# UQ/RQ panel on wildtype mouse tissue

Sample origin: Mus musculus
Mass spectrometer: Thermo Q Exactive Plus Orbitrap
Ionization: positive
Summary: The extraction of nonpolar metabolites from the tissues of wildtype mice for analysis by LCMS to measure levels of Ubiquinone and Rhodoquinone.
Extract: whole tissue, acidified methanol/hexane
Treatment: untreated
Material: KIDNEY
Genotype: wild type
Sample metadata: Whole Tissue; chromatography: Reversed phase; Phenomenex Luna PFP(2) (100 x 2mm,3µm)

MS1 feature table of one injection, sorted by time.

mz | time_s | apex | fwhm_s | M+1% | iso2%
900.784 | 479 | 1.9e4 | 13 | - | -
660.493 | 480 | 2.4e4 | 91 | - | -
910.688 | 481 | 3.4e4 | 4 | - | -
865.672 | 481 | 3.1e4 | 71 | 48 | -
936.685 | 481 | 2.5e4 | 2 | - | -
841.679 | 481 | 2.2e4 | 17 | - | -
942.707 | 481 | 1.9e4 | 11 | - | -
761.593 | 481 | 1.9e4 | 16 | - | -
944.716 | 481 | 1.9e4 | 18 | - | -
685.436 | 481 | 5.9e4 | 28 | - | -
885.699 | 481 | 5.1e4 | 10 | - | -
870.718 | 481 | 4.7e4 | 15 | - | -
913.713 | 481 | 4.6e4 | 19 | - | -
868.698 | 481 | 3.9e4 | 51 | - | -
899.751 | 481 | 3.3e4 | 9 | - | -
884.680 | 481 | 3.1e4 | 32 | - | -
872.755 | 481 | 2.8e4 | 9 | 40 | -
701.402 | 481 | 2.7e4 | 13 | - | -
879.775 | 481 | 2.3e4 | 21 | - | -
843.702 | 481 | 2.1e4 | 8 | - | -
908.682 | 481 | 2.2e4 | 2 | - | -
835.578 | 481 | 2.5e4 | 23 | - | -
791.550 | 481 | 2.0e4 | 18 | - | -
881.638 | 481 | 1.8e4 | 8 | - | -
731.482 | 482 | 1.8e4 | 2 | - | -
677.482 | 482 | 1.8e4 | 6 | - | -
810.568 | 482 | 2.5e4 | 31 | - | -
811.571 | 482 | 2.1e4 | 3 | - | -
649.450 | 482 | 2.0e4 | 4 | - | -
876.817 | 482 | 2.0e4 | 5 | - | -
758.572 | 482 | 1.9e4 | 45 | - | -
615.586 | 482 | 6.3e4 | 39 | - | -
937.712 | 482 | 4.3e4 | 5 | - | -
910.680 | 482 | 4.2e4 | 2 | - | -
935.706 | 482 | 3.3e4 | 2 | - | -
793.594 | 482 | 2.9e4 | 32 | - | -
649.445 | 482 | 1.8e4 | 30 | - | -
881.757 | 483 | 2.6e4 | 4 | - | -
886.711 | 483 | 2.6e4 | 1 | - | -
701.412 | 483 | 2.5e4 | 4 | - | -
